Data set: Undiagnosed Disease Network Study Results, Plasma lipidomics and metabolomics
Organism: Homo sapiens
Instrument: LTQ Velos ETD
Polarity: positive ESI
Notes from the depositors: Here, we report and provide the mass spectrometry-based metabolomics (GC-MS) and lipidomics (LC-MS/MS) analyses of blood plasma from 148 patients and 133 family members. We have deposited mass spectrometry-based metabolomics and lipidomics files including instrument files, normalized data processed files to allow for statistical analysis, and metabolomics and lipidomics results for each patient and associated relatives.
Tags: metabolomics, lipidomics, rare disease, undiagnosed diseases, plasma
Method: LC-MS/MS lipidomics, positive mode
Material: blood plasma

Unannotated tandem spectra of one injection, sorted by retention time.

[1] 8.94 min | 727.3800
++++, 70-100%: m/z 597.3394, 709.5523
+++, 30-70%: m/z 408.9731, 483.1562, 639.3203, 651.4234, 653.4743, 667.5414, 669.3856, 683.4002
++, 10-30%: m/z 251.1174, 281.1996, 295.2524, 309.2678, 325.2424, 351.3284, 353.0619, 367.2032, 397.2808, 425.2606, 439.3005, 465.2537, 537.4196, 539.3696, 595.4978, 691.3701, 708.6245, 710.5085

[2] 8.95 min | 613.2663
++++, 70-100%: m/z 313.1193, 557.2054
+++, 30-70%: m/z 613.2675
++, 10-30%: m/z 283.1090, 369.1817
+, 0-10%: m/z 123.0415, 181.0256, 189.0307, 227.0464, 241.0621, 245.0933, 257.0568, 297.1246, 327.1351, 501.1425

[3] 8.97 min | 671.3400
++++, 70-100%: m/z 615.2744
+++, 30-70%: m/z 369.1815, 370.1853, 371.1881, 558.2092, 559.2108, 614.2709, 671.3360
++, 10-30%: m/z 181.0256, 313.1188, 314.1233
+, 0-10%: m/z 182.0294, 183.0314, 189.0300, 197.0575, 245.0932, 283.1091, 283.2623, 284.1121, 285.1138, 315.1262, 363.1721, 385.2059, 419.2311, 503.1454, 557.2051, 575.3484, 613.2653

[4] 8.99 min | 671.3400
++++, 70-100%: m/z 615.3604
+++, 30-70%: m/z 593.3790, 614.4095
++, 10-30%: m/z 575.4312, 621.3604, 639.3906, 653.4704, 654.5354
+, 0-10%: m/z 197.0486, 283.3072, 284.3555, 369.2198, 370.2469, 371.1646, 475.3429, 541.3316, 558.3167, 559.2990, 611.3781, 613.3471

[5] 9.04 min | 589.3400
++++, 70-100%: m/z 123.0417, 137.0573, 184.0731, 197.0780, 255.1211, 532.2678
+++, 30-70%: m/z 97.0640, 109.1006, 123.0806, 134.0447, 181.0829, 195.0996, 211.0946, 253.1497, 325.1678, 359.2526, 421.2650, 431.9959, 439.6689, 468.4775, 581.5763

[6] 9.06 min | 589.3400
++++, 70-100%: m/z 571.3244
+++, 30-70%: m/z 459.2463, 529.4246, 572.4122
++, 10-30%: m/z 269.1084, 399.2296, 401.2332, 443.2997, 501.4687, 513.1314, 515.0256, 527.5069, 531.4003, 543.4363, 554.3250
+, 0-10%: m/z 273.0931, 313.2690, 327.2220, 333.2308, 385.2162, 415.2296, 445.2441, 475.3628, 517.2241, 532.3805, 545.4443, 553.1024, 557.3724

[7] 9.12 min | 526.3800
++++, 70-100%: m/z 184.0732
+++, 30-70%: m/z 104.1068, 185.0769
++, 10-30%: m/z 105.1100, 186.0775, 508.3661, 526.3766
+, 0-10%: m/z 507.3636

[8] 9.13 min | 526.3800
++++, 70-100%: m/z 507.4497
+++, 30-70%: m/z 508.2581
++, 10-30%: m/z 184.1631
+, 0-10%: m/z 185.0886

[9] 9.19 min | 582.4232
++++, 70-100%: m/z 565.4462
+++, 30-70%: m/z 524.4153
++, 10-30%: m/z 283.2593, 564.5329
+, 0-10%: m/z 283.9742, 526.3054

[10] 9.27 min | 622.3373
++++, 70-100%: m/z 562.3661
+++, 30-70%: m/z 604.4978
++, 10-30%: m/z 506.4285, 563.3613, 605.4589
+, 0-10%: m/z 184.0876, 391.2814, 459.3272, 481.4682, 492.4198, 503.2188, 519.3729, 533.2233, 564.4387, 577.6127, 586.6597, 587.3920, 603.5673, 613.2507, 613.9989

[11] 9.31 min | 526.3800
++++, 70-100%: m/z 184.0731
+++, 30-70%: m/z 104.1067, 185.0767, 526.3762
++, 10-30%: m/z 105.1099, 186.0775, 508.3648
+, 0-10%: m/z 199.1327, 283.2615

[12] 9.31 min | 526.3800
++++, 70-100%: m/z 508.4217
++, 10-30%: m/z 184.0818, 507.5118, 509.3985, 526.3795
+, 0-10%: m/z 185.0647, 186.0458, 506.4393

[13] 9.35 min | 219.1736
++++, 70-100%: m/z 201.2342
+++, 30-70%: m/z 159.1266, 175.1531, 177.1834, 203.1754
++, 10-30%: m/z 123.1415, 163.0818, 173.2052, 177.9984, 202.1974
+, 0-10%: m/z 107.1281, 111.0449, 121.1254, 147.1893, 183.1764, 187.1839

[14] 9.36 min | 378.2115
++++, 70-100%: m/z 360.3658, 361.2079
+++, 30-70%: m/z 99.0416, 113.0675, 115.1056, 157.1270
++, 10-30%: m/z 95.1127, 101.0707, 123.1559, 141.0646, 142.1705, 248.2368, 290.2953, 318.1836, 342.3979, 343.2757, 359.3813
+, 0-10%: m/z 125.1178, 139.0574, 153.0871, 195.2378, 220.1864, 311.1765, 319.2898, 320.3559, 327.3046, 334.2872, 350.2859

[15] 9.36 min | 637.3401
++++, 70-100%: m/z 353.1872, 581.2805, 637.3409
++, 10-30%: m/z 165.0309, 297.1247, 525.2186
+, 0-10%: m/z 229.0987, 241.0622

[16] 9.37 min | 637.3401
++++, 70-100%: m/z 581.2785
+++, 30-70%: m/z 637.3437
++, 10-30%: m/z 353.1839
+, 0-10%: m/z 525.2276

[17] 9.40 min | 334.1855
++++, 70-100%: m/z 317.1540
+++, 30-70%: m/z 97.0862, 101.0262, 316.2110
++, 10-30%: m/z 99.1033, 113.0674, 115.1164, 131.0670, 149.1732, 157.0955, 167.0249, 169.1105, 171.1262, 204.1583, 215.2164, 274.2366, 276.2577, 299.1161
+, 0-10%: m/z 123.1040, 125.1320, 139.1331, 141.1404, 155.1910, 243.1605, 256.9374, 271.2180, 298.0067, 306.3160

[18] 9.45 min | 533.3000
++++, 70-100%: m/z 515.4496
+++, 30-70%: m/z 473.3711, 524.8556
++, 10-30%: m/z 403.3355, 445.4018, 459.3885, 475.4424, 487.4898, 497.4112, 498.3202, 516.3695
+, 0-10%: m/z 471.4819, 474.6570

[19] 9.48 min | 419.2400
++++, 70-100%: m/z 401.3134
+++, 30-70%: m/z 363.1920
++, 10-30%: m/z 181.0361, 331.1867, 359.2415, 361.2457, 375.3140, 402.2340
+, 0-10%: m/z 123.1338, 137.1252, 151.0936, 235.1965, 237.1710, 249.2160, 251.2062, 275.1795, 293.1868, 303.3405, 305.2304, 319.1494, 347.3766, 357.2975, 373.1876, 377.3487, 383.2782, 384.2952, 391.4556, 400.3648

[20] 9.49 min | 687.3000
++++, 70-100%: m/z 631.2335
+++, 30-70%: m/z 387.1478, 575.1710, 687.2943
+, 0-10%: m/z 198.9917, 331.0856, 519.1084

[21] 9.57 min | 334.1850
++++, 70-100%: m/z 316.3206, 317.2847
+++, 30-70%: m/z 101.1215, 149.1000, 169.1230
++, 10-30%: m/z 97.1244, 99.1044, 113.0551, 115.0955, 141.1500, 171.1044, 215.2220, 274.1855, 299.2090
+, 0-10%: m/z 109.1127, 127.0692, 139.1300, 155.1290, 167.1971, 203.0481, 204.2252, 213.1245, 229.1585, 236.1177, 257.2001, 271.1752, 292.2350, 306.2648

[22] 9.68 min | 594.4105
++++, 70-100%: m/z 184.0633
+, 0-10%: m/z 534.3312, 536.3671, 559.4126, 576.4917, 577.3888

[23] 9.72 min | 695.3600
++++, 70-100%: m/z 635.5087, 659.5325, 677.5121
+++, 30-70%: m/z 413.2178, 565.3752, 607.3360, 637.5421, 676.8200
++, 10-30%: m/z 184.0812, 307.2541, 309.2674, 365.3051, 391.2874, 393.2405, 395.2581, 451.3443, 463.3145, 465.2493, 493.1969, 507.2210, 549.4122, 581.4545, 591.3014, 619.5211, 621.4696, 634.8765, 651.5568, 678.6411

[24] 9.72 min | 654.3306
++++, 70-100%: m/z 598.2223, 637.3044
+++, 30-70%: m/z 542.1591
++, 10-30%: m/z 410.0681, 541.1559, 597.2181
+, 0-10%: m/z 99.0262, 122.8863, 133.9206, 146.1767, 228.2902, 295.1924, 296.1974, 297.3670, 321.2072, 322.2121, 323.2187, 329.0959, 330.1009, 393.0822, 400.4197, 409.0623, 486.0962, 495.8707, 538.6937, 549.4637, 558.4687, 593.6098

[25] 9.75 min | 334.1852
++++, 70-100%: m/z 316.2547, 317.2030
+++, 30-70%: m/z 97.1110, 157.0813, 169.1259
++, 10-30%: m/z 109.0401, 115.1131, 139.0926, 141.1663, 149.0713, 167.1054, 171.2049, 215.1768, 274.2780, 299.1631
+, 0-10%: m/z 127.1020, 131.1450, 164.1460, 165.1413, 185.2124, 187.1660, 204.2579, 243.1666, 257.2225, 270.9281, 288.2943, 298.3303, 306.2313

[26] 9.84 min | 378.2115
++++, 70-100%: m/z 360.2378, 361.1471
+++, 30-70%: m/z 97.0523, 99.0804, 112.9829, 115.0761, 156.9669, 248.1635
++, 10-30%: m/z 95.1004, 101.1213, 109.1372, 111.1269, 123.1184, 127.0563, 137.1610, 141.1327, 155.1603, 231.2560, 317.3095, 318.1232, 332.2686, 334.1843, 342.3707, 343.1905
+, 0-10%: m/z 139.1510, 142.1215, 290.2226, 319.2347

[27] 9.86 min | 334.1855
++++, 70-100%: m/z 316.2919, 317.1470
+++, 30-70%: m/z 97.0592, 171.1500
++, 10-30%: m/z 101.1060, 109.1295, 111.0383, 113.0471, 131.1353, 137.1403, 149.0692, 157.0117, 167.1446, 169.1313, 215.1522, 274.2509, 299.3353, 306.2969
+, 0-10%: m/z 141.1842, 153.2020, 181.1460, 204.1860, 217.1920, 257.2945, 259.1635, 271.2677, 278.2663, 288.2944

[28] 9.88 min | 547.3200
++++, 70-100%: m/z 529.3681
+++, 30-70%: m/z 487.2272, 530.2911
++, 10-30%: m/z 417.2086, 459.2556, 489.3325, 512.2711, 528.5390
+, 0-10%: m/z 309.3501, 333.1755, 341.2613, 361.1780, 389.2693, 391.2109, 403.2485, 415.2393, 427.3217, 433.2947, 443.3534, 447.2995, 473.3152, 475.3078, 485.4717, 488.4417, 501.3312, 503.3488, 511.3278, 538.5641

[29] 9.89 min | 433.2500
++++, 70-100%: m/z 415.3278
+++, 30-70%: m/z 283.2950, 416.2541
++, 10-30%: m/z 320.9491, 322.9438, 373.1329, 375.3865, 397.2915
+, 0-10%: m/z 99.0827, 123.1128, 165.1016, 166.1725, 209.0403, 289.2765, 303.2772, 305.0413, 311.3140, 313.3661, 319.0706, 345.1670, 359.2606, 361.3179, 371.3933, 382.2573, 387.4142, 389.2949, 398.3081, 401.4517

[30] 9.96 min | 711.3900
++++, 70-100%: m/z 653.2759
++, 10-30%: m/z 369.2375
+, 0-10%: m/z 353.1952, 447.1556, 581.3126, 597.3853, 623.2408, 637.4395, 651.4973, 667.0463, 692.7023, 693.4894, 694.4698

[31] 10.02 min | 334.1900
++++, 70-100%: m/z 317.2366
+++, 30-70%: m/z 115.1260, 168.9678, 316.2504
++, 10-30%: m/z 97.1323, 99.0350, 109.0382, 111.0533, 113.1446, 123.1123, 131.0903, 149.1472, 155.1489, 157.1714, 171.1150, 215.1810, 271.0769, 274.2790, 299.2201
+, 0-10%: m/z 85.1056, 137.1705, 167.0464, 257.1736, 275.0313, 276.2269, 288.3102, 289.2824, 298.1075

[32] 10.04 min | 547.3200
++++, 70-100%: m/z 529.4263
+++, 30-70%: m/z 530.3363
++, 10-30%: m/z 417.1941, 459.3553, 487.3787, 489.4100, 512.2861, 528.5722
+, 0-10%: m/z 269.2056, 283.1660, 309.3109, 357.2592, 359.2347, 377.3690, 387.2107, 401.3523, 429.2951, 433.3659, 435.3045, 447.2639, 470.2787, 471.2986, 473.3119, 501.3332, 503.3767, 511.3277, 515.3324, 538.5833

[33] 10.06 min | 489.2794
++++, 70-100%: m/z 471.3503
+++, 30-70%: m/z 472.2772, 480.7890
++, 10-30%: m/z 359.1613, 401.2004, 429.0430, 431.2411, 443.3795, 453.2586, 454.2396
+, 0-10%: m/z 245.1694, 283.1257, 317.2396, 319.2018, 329.2272, 343.3019, 375.1942, 377.2595, 387.3265, 389.3601, 399.6525, 412.3290, 415.2914, 417.1908, 427.3410, 432.4460, 445.3409, 447.3836

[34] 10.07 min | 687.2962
++++, 70-100%: m/z 575.1719, 631.2349
+++, 30-70%: m/z 387.1483
++, 10-30%: m/z 198.9921, 331.0860, 519.1094, 687.2970
+, 0-10%: m/z 239.0468

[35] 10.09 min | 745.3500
++++, 70-100%: m/z 687.2968
+++, 30-70%: m/z 631.2343
++, 10-30%: m/z 184.0725, 387.1492, 575.1700
+, 0-10%: m/z 150.9019, 212.1080, 300.3663, 402.7048, 525.8358, 640.5220, 665.8025, 672.5454

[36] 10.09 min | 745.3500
++++, 70-100%: m/z 687.3467
++, 10-30%: m/z 727.5898
+, 0-10%: m/z 615.4282, 685.5023, 726.6450, 728.5513

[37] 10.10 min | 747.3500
++++, 70-100%: m/z 689.3249
+++, 30-70%: m/z 688.3613
++, 10-30%: m/z 687.2739, 729.4940
+, 0-10%: m/z 184.1553, 385.1637, 483.2335, 503.3521, 517.3879, 557.4375, 559.3260, 617.4532, 629.5486, 635.7961, 659.3118, 703.4008, 728.4724, 730.5057, 739.0719

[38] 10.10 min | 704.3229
++++, 70-100%: m/z 184.0730
+++, 30-70%: m/z 133.0859
+, 0-10%: m/z 97.0996, 102.0665, 103.0401, 104.1439, 123.0812, 141.0242, 141.1207, 177.1110, 185.0770, 198.9488, 282.2682, 359.3276, 411.3942, 434.8459, 469.2429, 477.4109, 536.5147, 649.4462

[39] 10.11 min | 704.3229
++++, 70-100%: m/z 687.3513
++, 10-30%: m/z 695.3370
+, 0-10%: m/z 183.9513, 686.6183, 696.0872

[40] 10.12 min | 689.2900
++++, 70-100%: m/z 577.1703, 633.2333
+++, 30-70%: m/z 389.1456
++, 10-30%: m/z 200.9890, 333.0828, 387.1483, 388.1516, 521.1078, 576.1751, 632.2375, 689.2963
+, 0-10%: m/z 198.9919, 239.0464, 331.0860, 332.0893, 520.1127, 575.1730, 631.2325

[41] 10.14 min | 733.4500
++++, 70-100%: m/z 632.2374, 688.2999
++, 10-30%: m/z 184.0728, 191.1434, 576.1722, 631.2319
+, 0-10%: m/z 114.8568, 123.0427, 133.0851, 157.0590, 160.1027, 161.8109, 195.1035, 227.1604, 233.8335, 358.9246, 365.1828, 387.1461, 388.1495, 399.3673, 431.0491, 687.2900, 691.9976

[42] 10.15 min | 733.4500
++++, 70-100%: m/z 688.3215
+++, 30-70%: m/z 716.4229
++, 10-30%: m/z 603.3497, 673.4232, 715.4493
+, 0-10%: m/z 289.1194, 417.2514, 419.1871, 429.3292, 487.3251, 503.3129, 543.5432, 545.2802, 563.4029, 601.4648, 604.2842, 619.4058, 633.3957, 645.3806, 659.4876, 660.3049, 671.5795, 674.3060, 675.4650, 687.3330, 689.3478, 697.3622, 698.3748

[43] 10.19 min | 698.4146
++++, 70-100%: m/z 642.3731
+++, 30-70%: m/z 508.2651
++, 10-30%: m/z 452.2260
+, 0-10%: m/z 191.1753, 586.2985, 680.5210, 681.4835

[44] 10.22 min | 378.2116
++++, 70-100%: m/z 360.1102, 361.1935
+++, 30-70%: m/z 99.0549, 113.1013, 115.0518, 123.0000, 157.0730, 248.2113
++, 10-30%: m/z 101.1027, 109.0870, 111.0929, 141.0477, 142.1531, 290.2661, 318.3011, 343.2561, 350.2489
+, 0-10%: m/z 139.0834, 143.0745, 155.1449, 159.2072, 165.1453, 169.1426, 215.2084, 231.0555, 301.3230, 327.2835, 332.3839

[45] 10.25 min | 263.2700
++++, 70-100%: m/z 132.1381
++, 10-30%: m/z 104.9920
+, 0-10%: m/z 109.1009, 113.0593, 121.1009, 123.0802, 123.1169, 137.0957, 151.1117, 175.1118, 203.1061, 205.0846, 205.1213, 217.1231, 217.1586, 227.1433, 245.1168, 245.1530, 245.1899, 245.2255

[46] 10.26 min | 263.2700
++++, 70-100%: m/z 132.1154
++, 10-30%: m/z 245.1933
+, 0-10%: m/z 123.0539, 203.1387, 205.1261, 217.2431, 221.1790, 227.2313, 235.1445, 246.2051

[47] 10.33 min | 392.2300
++++, 70-100%: m/z 374.2602, 375.1584
+++, 30-70%: m/z 113.0978
++, 10-30%: m/z 97.0981, 98.9873, 101.1260, 109.1383, 115.1088, 123.1257, 149.0125, 157.1405, 167.0002, 279.1640, 280.1146, 332.1975, 356.4248, 357.2523, 373.3625
+, 0-10%: m/z 125.1340, 127.1436, 137.1401, 141.0506, 150.0768, 261.3004, 262.1702, 333.1582, 341.1302, 364.1249

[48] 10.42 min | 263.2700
++++, 70-100%: m/z 132.1380
++, 10-30%: m/z 104.9920
+, 0-10%: m/z 109.1009, 121.1012, 123.0800, 123.1166, 137.0956, 146.1537, 175.1113, 203.1063, 203.1423, 205.0846, 205.1222, 217.1214, 217.1583, 245.1170, 245.1529, 245.1901, 245.2255

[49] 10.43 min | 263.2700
++++, 70-100%: m/z 132.1600
++, 10-30%: m/z 245.1986
+, 0-10%: m/z 123.1597, 203.1447, 205.1539, 227.2283

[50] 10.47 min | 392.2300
++++, 70-100%: m/z 374.3598, 375.3021
+++, 30-70%: m/z 280.1520, 373.3783
++, 10-30%: m/z 97.1092, 99.0305, 113.1298, 123.1535, 125.0899, 149.1480, 150.0560, 157.1497, 167.1079, 279.1693, 332.1140, 356.2529, 357.2722
+, 0-10%: m/z 115.0815, 127.1037, 151.1517, 169.1745, 171.1798, 262.2088, 292.2918, 304.2680, 333.1256, 334.1555, 364.3984

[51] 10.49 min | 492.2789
++++, 70-100%: m/z 474.4313
+++, 30-70%: m/z 362.3094, 473.3563, 475.2815
++, 10-30%: m/z 113.1143, 123.0619, 157.1098, 338.3541, 404.0009, 432.3269, 434.4463, 456.4287, 457.2242
+, 0-10%: m/z 111.1330, 139.0084, 141.1221, 171.1112, 179.1402, 236.2874, 248.2233, 319.0410, 361.3241, 417.4195, 425.2811, 431.4712, 447.5312, 448.4076, 483.9478
